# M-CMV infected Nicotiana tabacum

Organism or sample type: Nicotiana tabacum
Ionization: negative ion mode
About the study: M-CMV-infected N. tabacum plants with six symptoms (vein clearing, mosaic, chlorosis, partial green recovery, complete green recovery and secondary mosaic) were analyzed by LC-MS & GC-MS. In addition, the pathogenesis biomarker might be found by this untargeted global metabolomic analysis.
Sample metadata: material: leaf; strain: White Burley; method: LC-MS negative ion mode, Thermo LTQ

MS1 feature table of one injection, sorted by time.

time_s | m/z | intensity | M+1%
320 | 213.2 | 1.9e6 | 13
320 | 259.0 | 1.2e4 | -
320 | 834.2 | 9.0e3 | -
320 | 291.4 | 5.7e3 | -
320 | 881.9 | 7.3e3 | -
320 | 884.1 | 5.3e3 | -
320 | 299.3 | 6.2e4 | 18
320 | 293.2 | 1.2e4 | 20
321 | 593.1 | 2.8e4 | 33
321 | 355.1 | 5.6e3 | -
321 | 263.3 | 4.6e3 | 22
321 | 677.1 | 3.5e4 | 30
321 | 309.4 | 7.7e3 | -
321 | 831.3 | 7.4e3 | -
321 | 373.9 | 5.8e3 | -
322 | 311.3 | 1.4e5 | 19
322 | 642.7 | 4.9e3 | 48
322 | 269.4 | 6.3e3 | -
323 | 832.2 | 6.0e4 | -
323 | 235.3 | 5.6e3 | -
323 | 372.5 | 5.1e3 | -
323 | 658.5 | 5.0e3 | -
323 | 254.5 | 4.1e6 | 15
323 | 509.5 | 1.5e5 | -
323 | 508.6 | 8.8e4 | -
323 | 507.6 | 3.0e4 | -
323 | 321.3 | 1.0e4 | -
323 | 869.3 | 1.0e4 | 79
323 | 841.7 | 9.5e3 | -
323 | 353.2 | 8.3e3 | -
323 | 586.4 | 6.5e3 | -
323 | 239.3 | 5.7e3 | -
323 | 813.7 | 5.3e3 | 63
323 | 352.3 | 5.2e3 | -
323 | 657.7 | 5.0e3 | -
323 | 749.6 | 4.9e3 | -
324 | 253.8 | 1.5e6 | -
324 | 252.8 | 2.3e5 | -
324 | 505.4 | 3.0e4 | 49
324 | 300.3 | 2.6e4 | -
324 | 647.0 | 1.3e4 | -
324 | 881.4 | 6.8e3 | -
324 | 884.2 | 6.4e3 | -
324 | 700.6 | 4.8e3 | -
324 | 655.6 | 1.0e4 | -
324 | 653.5 | 9.9e3 | -
324 | 793.7 | 9.2e3 | -
324 | 251.4 | 8.2e3 | -
324 | 227.3 | 1.4e5 | 17
324 | 635.1 | 1.1e4 | -
324 | 337.3 | 5.3e3 | -
324 | 637.1 | 4.5e3 | -
325 | 277.3 | 1.7e5 | 18
325 | 791.4 | 2.4e4 | -
325 | 669.6 | 7.7e3 | 56
325 | 386.4 | 5.0e3 | -
326 | 325.3 | 1.8e5 | 20
326 | 386.9 | 2.8e4 | 25
326 | 221.3 | 8.6e3 | 27
326 | 656.6 | 6.9e3 | -
326 | 409.1 | 4.7e3 | -
326 | 293.3 | 1.4e4 | 28
327 | 106.9 | 4.5e3 | -
327 | 301.4 | 3.9e4 | 22
327 | 244.2 | 8.3e3 | 18
327 | 93.0 | 3.2e4 | -
327 | 485.3 | 2.0e4 | 26
328 | 271.4 | 2.3e4 | 16
328 | 270.5 | 1.6e4 | -
328 | 653.4 | 1.4e4 | 27
328 | 269.4 | 1.3e4 | -
328 | 262.3 | 5.5e3 | -
328 | 455.3 | 4.6e3 | -
328 | 507.4 | 2.2e4 | 31
328 | 792.6 | 1.9e4 | -
328 | 179.1 | 1.4e4 | -
328 | 297.4 | 8.2e3 | -
328 | 433.4 | 7.8e3 | 26
328 | 779.3 | 4.9e3 | -
328 | 834.7 | 4.8e3 | -
329 | 481.4 | 9.2e4 | 34
329 | 241.3 | 4.8e4 | -
329 | 242.3 | 1.5e4 | 22
329 | 809.5 | 5.1e3 | -
329 | 358.8 | 5.0e3 | -
329 | 644.7 | 4.6e3 | -
330 | 279.4 | 1.3e5 | 20
330 | 339.3 | 7.3e4 | 23
330 | 828.4 | 1.2e4 | 55
330 | 400.9 | 1.1e4 | 19
330 | 397.1 | 8.1e3 | -
330 | 748.6 | 7.3e3 | -
330 | 863.7 | 5.8e3 | 52
330 | 400.3 | 4.9e3 | -
330 | 805.2 | 3.6e4 | 50
330 | 483.4 | 9.7e3 | -
330 | 291.3 | 6.8e3 | -
331 | 675.3 | 5.0e4 | -
331 | 766.7 | 7.2e3 | 53
331 | 485.5 | 9.6e3 | -
331 | 205.2 | 2.4e4 | 21
331 | 816.3 | 1.0e4 | -
332 | 882.2 | 2.2e4 | 48
332 | 717.7 | 1.7e4 | -
332 | 645.8 | 1.4e4 | -
332 | 872.3 | 1.1e4 | -
332 | 885.4 | 1.1e4 | -
332 | 305.2 | 3.0e5 | 19
332 | 331.4 | 2.1e5 | 24
332 | 483.4 | 3.1e4 | 21
332 | 833.8 | 2.7e4 | -
332 | 887.2 | 1.6e4 | -
332 | 489.3 | 1.4e4 | -
332 | 404.5 | 1.2e4 | -
332 | 815.8 | 1.2e4 | -
332 | 846.2 | 1.2e4 | 47
332 | 868.3 | 1.1e4 | -
332 | 267.4 | 1.1e4 | -
332 | 881.4 | 9.2e3 | -
332 | 373.4 | 7.4e3 | -
332 | 801.9 | 6.6e3 | -
333 | 286.6 | 2.4e5 | 17
333 | 285.7 | 5.6e4 | -
333 | 446.5 | 3.1e4 | -
333 | 284.5 | 1.2e4 | -
333 | 831.1 | 8.9e3 | -
333 | 761.7 | 7.7e3 | -
333 | 381.4 | 4.7e3 | 38
333 | 794.6 | 4.6e3 | -
333 | 675.4 | 6.6e4 | 35
333 | 834.3 | 7.9e3 | -
333 | 749.7 | 4.6e3 | -
334 | 396.4 | 1.3e4 | -
334 | 841.5 | 1.2e4 | -
334 | 659.0 | 7.5e3 | -
334 | 817.3 | 7.4e3 | -
334 | 697.5 | 4.9e3 | -
334 | 538.6 | 4.9e3 | 53
334 | 701.6 | 4.6e3 | -
334 | 255.4 | 1.4e6 | 17
334 | 473.4 | 4.6e5 | 33
334 | 534.8 | 5.7e4 | 22
334 | 738.6 | 1.0e4 | 52
334 | 601.2 | 5.3e3 | -
334 | 680.8 | 5.1e3 | -
334 | 509.5 | 1.1e4 | -
334 | 301.3 | 6.5e3 | -
335 | 886.2 | 2.8e4 | -
335 | 873.7 | 1.6e4 | -
335 | 353.0 | 9.3e3 | -
335 | 495.5 | 8.2e3 | 35
335 | 660.8 | 8.1e3 | -
336 | 514.3 | 7.1e3 | -
336 | 367.5 | 6.7e3 | 26
336 | 352.5 | 6.3e3 | -
336 | 843.3 | 2.5e4 | -
336 | 885.3 | 8.7e3 | -
337 | 281.4 | 3.2e5 | 19
337 | 112.0 | 4.8e4 | -
337 | 831.8 | 4.6e4 | -
337 | 827.6 | 4.9e3 | -
338 | 269.4 | 2.8e4 | 21
338 | 677.3 | 1.2e4 | 40
338 | 347.4 | 3.2e4 | 26
338 | 802.7 | 9.5e3 | -
338 | 812.7 | 6.3e3 | -
338 | 811.6 | 5.8e3 | -
339 | 842.3 | 5.8e4 | -
339 | 302.6 | 3.5e4 | 22
339 | 790.7 | 1.6e4 | -
339 | 659.8 | 1.5e4 | -
339 | 301.6 | 9.5e3 | -
339 | 299.4 | 6.1e3 | -
339 | 445.5 | 8.5e4 | -
339 | 759.7 | 2.3e4 | -
339 | 349.2 | 2.3e4 | 24
339 | 513.4 | 1.5e4 | 31
339 | 831.2 | 9.8e3 | -
339 | 476.5 | 8.8e3 | -
339 | 855.4 | 2.8e4 | -
339 | 477.5 | 5.5e3 | -
340 | 856.1 | 1.5e5 | -
340 | 219.3 | 7.7e4 | 15
340 | 411.9 | 2.6e4 | 21
340 | 804.4 | 1.3e4 | -
340 | 812.4 | 9.2e3 | -
340 | 380.1 | 7.3e3 | -
340 | 270.5 | 6.5e3 | 26
340 | 881.1 | 5.7e3 | -
340 | 888.3 | 5.0e3 | 58
340 | 336.5 | 5.8e4 | 26
340 | 839.7 | 3.7e4 | 64
340 | 398.0 | 1.1e4 | 30
340 | 397.0 | 9.4e3 | -
341 | 185.1 | 1.4e4 | -
341 | 379.5 | 1.0e4 | -
341 | 677.3 | 8.9e3 | -
341 | 773.7 | 8.6e3 | -
341 | 345.4 | 3.6e5 | 27
341 | 186.1 | 2.2e4 | -
341 | 803.3 | 1.6e4 | -
341 | 184.1 | 1.5e4 | -
341 | 411.2 | 5.8e3 | -
341 | 813.4 | 5.6e3 | -
342 | 886.3 | 2.0e4 | -
342 | 722.6 | 1.6e4 | 50
342 | 417.5 | 1.1e4 | 42
342 | 372.9 | 4.8e3 | -
342 | 857.2 | 6.1e4 | -
342 | 874.7 | 9.2e3 | -
342 | 499.5 | 6.6e3 | 32
342 | 329.4 | 5.1e3 | -
342 | 647.7 | 4.8e3 | -
343 | 833.5 | 3.1e4 | -
343 | 808.2 | 2.4e4 | -
343 | 779.4 | 8.9e3 | -
343 | 810.3 | 4.7e3 | -
343 | 826.4 | 5.9e3 | -
343 | 339.6 | 5.0e3 | -
344 | 760.7 | 1.4e4 | -
344 | 809.2 | 9.7e3 | -
344 | 795.4 | 5.8e3 | 44
344 | 711.1 | 2.3e4 | -
344 | 802.8 | 9.6e3 | -
344 | 667.5 | 7.0e3 | 56
344 | 772.6 | 6.0e3 | -
344 | 956.1 | 6.0e3 | -
344 | 906.9 | 4.5e3 | 43
345 | 318.6 | 3.1e6 | 18
345 | 635.6 | 3.2e4 | -
345 | 364.4 | 3.0e4 | 24
345 | 664.5 | 2.0e4 | 41
345 | 650.6 | 9.2e3 | 66
345 | 841.0 | 7.3e3 | -
345 | 954.9 | 5.6e3 | -
345 | 599.4 | 4.7e3 | -
345 | 317.9 | 1.5e6 | -
345 | 637.6 | 2.2e5 | 32
345 | 316.7 | 1.4e5 | -
345 | 636.6 | 9.5e4 | -
345 | 764.6 | 1.6e4 | 57
345 | 763.7 | 8.6e3 | -
345 | 363.3 | 7.5e3 | -
345 | 836.5 | 5.6e3 | 39
345 | 402.6 | 4.9e3 | -
346 | 779.0 | 8.6e3 | 75
346 | 663.8 | 6.0e3 | -
346 | 416.4 | 4.9e3 | -
346 | 831.7 | 4.9e4 | -
346 | 762.8 | 5.1e3 | -
346 | 452.5 | 4.6e3 | 47
347 | 794.4 | 8.9e3 | -
347 | 659.0 | 7.7e3 | -
347 | 807.3 | 8.4e3 | -
347 | 283.3 | 7.1e5 | 20
347 | 833.2 | 3.7e4 | -
347 | 804.0 | 6.8e3 | -
347 | 629.2 | 4.5e3 | -
348 | 329.3 | 9.2e3 | -
348 | 875.7 | 6.8e3 | -
348 | 567.1 | 6.2e3 | 38
348 | 447.6 | 1.1e4 | -
348 | 718.7 | 1.0e4 | -
349 | 106.9 | 5.5e3 | -
349 | 428.4 | 8.8e3 | -
349 | 227.3 | 8.0e3 | 26
349 | 301.1 | 5.6e3 | -
350 | 311.5 | 1.2e4 | -
350 | 403.5 | 3.6e4 | -
350 | 840.5 | 8.9e3 | -
351 | 804.7 | 1.6e4 | -
351 | 385.1 | 1.0e4 | 20
351 | 814.5 | 4.6e3 | -
351 | 401.0 | 2.9e4 | 15
351 | 357.0 | 2.3e4 | 16
351 | 429.0 | 1.6e4 | 34
351 | 768.7 | 5.5e3 | 71
352 | 357.3 | 1.9e4 | 19
352 | 400.4 | 1.4e4 | -
352 | 846.3 | 1.2e4 | -
352 | 855.7 | 1.3e4 | -
353 | 828.4 | 8.5e3 | -
354 | 665.7 | 5.0e3 | -
354 | 858.1 | 7.3e4 | 46
354 | 844.3 | 3.2e4 | 49
355 | 536.6 | 2.1e4 | 44
355 | 659.1 | 6.5e3 | -
355 | 814.4 | 5.6e3 | -
355 | 829.5 | 4.5e3 | -
356 | 480.4 | 1.1e5 | 35
356 | 542.0 | 1.6e4 | 26
356 | 353.1 | 6.3e3 | -
356 | 847.3 | 4.7e3 | 34
357 | 817.7 | 1.5e4 | -
357 | 173.0 | 1.5e4 | -
358 | 866.3 | 1.8e4 | -
359 | 599.4 | 2.5e4 | 48
359 | 460.6 | 6.0e3 | -
360 | 736.6 | 1.3e4 | 48
360 | 836.3 | 7.8e3 | -
360 | 867.3 | 8.9e3 | -
360 | 680.9 | 4.9e3 | -
361 | 879.4 | 1.1e4 | -
361 | 907.0 | 7.8e3 | -
361 | 883.2 | 6.3e3 | -
361 | 397.4 | 4.9e3 | -
361 | 880.1 | 5.5e4 | 47
361 | 907.4 | 1.3e4 | 52
361 | 561.7 | 9.0e3 | -
361 | 405.5 | 7.4e3 | -
361 | 731.8 | 4.9e3 | -
361 | 865.5 | 4.9e3 | -
362 | 719.7 | 5.5e3 | -
363 | 837.6 | 7.2e4 | 50
363 | 517.6 | 3.9e4 | 45
363 | 817.7 | 2.0e4 | -
363 | 560.7 | 1.9e4 | -
363 | 842.0 | 9.1e3 | -
363 | 807.7 | 5.2e3 | -
364 | 350.8 | 7.9e3 | 18
365 | 835.2 | 1.4e4 | -
365 | 802.6 | 1.2e4 | -
365 | 671.6 | 9.5e3 | -
365 | 777.7 | 4.5e3 | -
365 | 166.1 | 1.4e4 | -
366 | 793.7 | 4.6e3 | -
366 | 831.4 | 8.7e4 | -
366 | 819.4 | 4.4e4 | -
366 | 774.7 | 2.2e4 | 52
366 | 750.7 | 1.1e4 | 59
366 | 698.7 | 1.0e4 | 37
366 | 749.7 | 5.5e3 | -
366 | 183.1 | 5.4e3 | -
366 | 672.6 | 4.5e3 | -
366 | 693.6 | 1.1e4 | 58
366 | 803.6 | 1.0e4 | -
367 | 789.6 | 1.8e4 | -
367 | 161.0 | 1.3e4 | -
367 | 409.5 | 7.0e3 | 31
367 | 741.6 | 1.8e5 | 46
367 | 788.5 | 1.6e4 | -
367 | 805.5 | 5.6e3 | -
367 | 367.4 | 4.8e3 | 36
368 | 832.2 | 3.4e5 | 46
368 | 373.1 | 1.8e4 | 21
368 | 329.2 | 1.2e4 | -
368 | 311.5 | 1.0e4 | 21
368 | 748.6 | 9.3e3 | -
368 | 766.7 | 6.0e3 | 76
369 | 787.8 | 9.6e3 | -
369 | 901.8 | 5.5e3 | -
370 | 818.4 | 1.1e5 | -
370 | 879.4 | 4.9e3 | -
370 | 834.2 | 5.4e4 | -
370 | 459.6 | 1.3e4 | -
371 | 559.6 | 3.6e4 | -
371 | 373.4 | 6.3e3 | -
372 | 815.7 | 4.1e5 | 46
372 | 867.7 | 7.8e3 | -
372 | 869.4 | 7.9e3 | -
373 | 372.9 | 1.7e5 | 18
373 | 255.3 | 1.5e5 | 18
373 | 329.0 | 1.1e5 | 15
373 | 90.9 | 4.1e4 | -
373 | 135.0 | 3.2e4 | 9
373 | 659.0 | 6.0e3 | -
373 | 327.9 | 5.5e3 | -
374 | 787.7 | 9.4e3 | -
374 | 854.3 | 6.6e3 | 78
374 | 870.3 | 5.6e3 | 46
375 | 844.3 | 7.5e3 | -
375 | 167.1 | 5.6e3 | -
375 | 820.4 | 2.0e4 | 41
375 | 868.2 | 7.5e3 | -
376 | 144.9 | 2.4e4 | -
376 | 165.1 | 1.6e4 | -
377 | 133.0 | 7.0e3 | -
377 | 164.1 | 5.3e3 | -
384 | 101.0 | 7.9e3 | -
384 | 102.0 | 4.9e3 | -
